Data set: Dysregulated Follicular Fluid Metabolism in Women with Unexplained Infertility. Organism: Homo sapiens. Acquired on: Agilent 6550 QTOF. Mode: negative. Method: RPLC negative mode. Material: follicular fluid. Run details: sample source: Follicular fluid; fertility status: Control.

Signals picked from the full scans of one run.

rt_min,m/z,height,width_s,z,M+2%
21.50,115.919,4.6e2,120,-,-
21.50,332.918,3.1e2,8,-,-
21.52,407.899,3.9e2,12,-,-
21.52,268.798,3.1e2,6,-,-
21.55,218.984,3.6e2,7,-,-
21.58,262.778,4.6e2,16,-,-
21.58,184.947,2.9e2,10,-,-
21.60,112.904,3.2e2,7,-,-
21.62,141.888,1.1e3,34,-,-
21.62,175.838,5.5e2,10,-,-
21.62,158.916,4.5e2,12,-,-
21.62,256.817,3.7e2,8,-,-
21.62,286.991,2.4e2,12,-,-
21.63,135.890,5.9e2,12,-,-
21.67,310.910,3.9e2,27,-,-
21.67,202.800,3.7e2,8,-,-
21.70,184.872,6.7e2,16,-,-
21.74,182.951,4.8e2,7,-,-
21.74,310.878,4.0e2,15,-,-
21.74,162.998,3.6e2,25,-,-
21.75,346.887,9.2e2,56,-,-
21.75,136.886,7.6e2,9,-,-
21.75,168.947,4.5e2,27,-,-
21.75,217.846,4.1e2,19,-,-
21.77,220.924,5.9e2,38,-,-
21.77,116.994,4.4e2,11,-,-
21.77,266.794,3.5e2,12,-,-
21.80,258.817,4.0e2,18,-,-
21.80,130.991,3.8e2,20,-,-
21.84,207.832,5.9e2,32,-,-
21.84,218.928,4.8e2,74,-,-
21.84,179.838,3.9e2,9,-,-
21.85,348.884,4.9e2,45,-,-
21.85,254.985,3.7e2,21,-,-
21.87,170.844,8.0e2,16,-,-
21.87,154.947,8.0e2,44,-,-
21.87,122.893,4.8e2,10,-,-
21.87,116.991,3.2e2,7,-,-
21.89,168.833,1.0e3,21,-,-
21.89,228.858,3.6e2,9,-,-
21.89,268.912,3.4e2,7,-,-
21.89,220.984,3.3e2,10,-,-
21.89,310.878,3.2e2,17,-,-
21.92,204.987,4.3e2,13,-,-
21.92,272.904,3.7e2,7,-,-
21.94,192.881,6.4e2,22,-,-
21.94,198.952,5.2e2,10,-,-
21.94,170.944,4.2e2,45,-,-
21.96,258.815,6.8e2,8,-,-
21.96,202.800,5.5e2,33,-,-
21.96,218.983,4.7e2,9,-,-
21.96,222.838,4.3e2,7,-,-
21.96,408.898,3.4e2,18,-,-
21.97,346.889,9.6e2,6,-,-
21.97,192.985,5.2e2,22,-,-
21.97,264.778,4.8e2,39,-,-
21.97,232.984,3.2e2,9,-,-
21.99,208.932,1.2e3,99,-,-
21.99,170.835,7.9e2,10,-,-
21.99,212.894,4.8e2,28,-,-
21.99,112.902,3.6e2,5,-,-
22.01,261.809,3.7e2,14,-,-
22.01,204.824,3.1e2,9,-,-
22.04,218.985,4.5e2,13,-,-
22.04,152.976,3.4e2,7,-,-
22.06,262.777,5.5e2,19,-,-
22.06,331.919,4.7e2,23,-,-
22.06,177.842,4.6e2,44,-,-
22.06,198.948,4.5e2,8,-,-
22.07,210.898,1.1e3,16,-,-
22.07,312.878,1.0e3,33,-,-
22.07,280.985,4.7e2,8,-,-
22.07,266.983,2.6e2,7,-,-
22.11,252.941,5.0e2,48,-,-
22.11,176.916,4.1e2,31,-,-
22.11,332.915,3.8e2,21,-,-
22.11,126.902,3.3e2,7,-,-
22.13,143.885,8.9e2,37,-,-
22.13,210.895,6.9e2,13,-,-
22.13,256.822,4.4e2,31,-,-
22.13,230.902,4.0e2,20,-,-
22.13,130.990,3.1e2,9,-,-
22.14,232.917,8.5e2,14,-,-
22.14,192.988,5.4e2,16,-,-
22.14,112.905,4.7e2,10,-,-
22.14,168.947,4.4e2,8,-,-
22.16,122.892,5.0e2,15,-,-
22.16,242.982,4.5e2,9,-,-
22.16,230.980,4.0e2,8,-,-
22.19,230.984,5.2e2,37,-,-
22.19,220.925,5.1e2,42,-,-
22.19,125.872,4.7e2,8,-,-
22.21,200.918,3.4e2,7,-,-
22.21,240.989,2.5e2,15,-,-
22.23,143.882,5.7e2,6,-,-
22.23,222.841,5.0e2,27,-,-
22.23,260.784,4.6e2,47,-,-
22.24,177.838,3.8e2,14,-,-
22.24,170.988,3.7e2,12,-,-
22.26,158.919,6.7e2,38,-,-
22.26,204.988,5.1e2,26,-,-
22.26,165.835,4.6e2,32,-,-
22.26,280.981,4.6e2,9,-,-
22.26,258.763,4.5e2,20,-,-
22.30,156.950,1.2e3,7,-,-
22.30,155.909,6.9e2,51,-,-
22.30,118.028,5.0e2,7,-,-
22.30,297.819,2.8e2,11,-,-
22.31,170.844,6.5e2,10,-,-
22.31,214.923,5.4e2,10,-,-
22.31,230.901,5.3e2,7,-,-
22.31,407.898,3.3e2,7,-,-
22.31,264.984,3.1e2,6,-,-
22.33,168.836,6.9e2,16,-,-
22.33,198.954,5.4e2,10,-,-
22.33,254.986,4.0e2,29,-,-
22.33,144.944,4.0e2,8,-,-
22.36,208.901,9.7e2,73,-,-
22.36,192.986,5.0e2,21,-,-
22.36,253.823,3.5e2,16,-,-
22.38,150.859,1.2e3,76,-,-
22.38,173.840,8.1e2,88,-,-
22.40,223.838,9.1e2,16,-,-
22.40,198.952,6.8e2,36,-,-
22.40,126.901,5.2e2,30,-,-
22.40,256.817,4.5e2,11,-,-
22.40,186.872,3.8e2,8,-,-
22.40,216.988,3.2e2,18,-,-
22.41,157.906,5.6e2,62,-,-
22.41,200.919,3.2e2,17,-,-
22.43,118.028,4.6e2,15,-,-
22.43,204.985,4.1e2,12,-,-
22.43,230.858,4.0e2,10,-,-
22.45,217.848,5.4e2,60,-,-
22.45,228.990,3.8e2,10,-,-
22.48,218.986,4.3e2,16,-,-
22.50,135.893,4.2e2,31,-,-
22.52,256.766,6.6e2,68,-,-
22.52,130.990,4.0e2,16,-,-
22.52,190.890,3.6e2,13,-,-
22.53,158.915,5.4e2,13,-,-
22.55,182.954,6.8e2,13,-,-
22.57,258.816,5.1e2,16,-,-
22.57,270.861,3.9e2,14,-,-
22.58,170.834,1.1e3,17,-,-
22.58,179.841,4.4e2,12,-,-
22.58,331.918,4.2e2,12,-,-
22.58,212.893,4.1e2,11,-,-
22.62,230.901,4.7e2,22,-,-
22.62,216.988,3.6e2,6,-,-
22.63,192.929,1.1e3,41,-,-
22.63,205.834,5.0e2,10,-,-
22.63,242.982,3.8e2,9,-,-
22.63,264.989,3.0e2,12,-,-
22.63,214.922,2.6e2,6,-,-
22.67,177.844,3.9e2,15,-,-
22.69,184.948,4.7e2,23,-,-
22.69,220.924,4.1e2,10,-,-
22.70,122.892,4.5e2,34,-,-
22.70,408.897,4.2e2,6,-,-
22.74,266.984,4.9e2,6,-,-
22.75,254.939,5.3e2,9,-,-
22.75,254.982,3.5e2,11,-,-
22.77,177.841,6.2e2,6,-,-
22.77,165.833,5.4e2,9,-,-
22.77,286.990,3.5e2,14,-,-
22.77,261.812,3.3e2,9,-,-
22.77,180.856,3.1e2,15,-,-
22.79,260.782,4.4e2,6,-,-
22.79,200.921,3.4e2,8,-,-
22.80,116.993,5.6e2,52,-,-
22.86,210.926,3.9e2,9,-,-
22.86,118.028,3.8e2,12,-,-
22.86,258.920,3.0e2,16,-,-
22.89,208.932,1.1e3,48,-,-
22.89,256.819,4.8e2,19,-,-
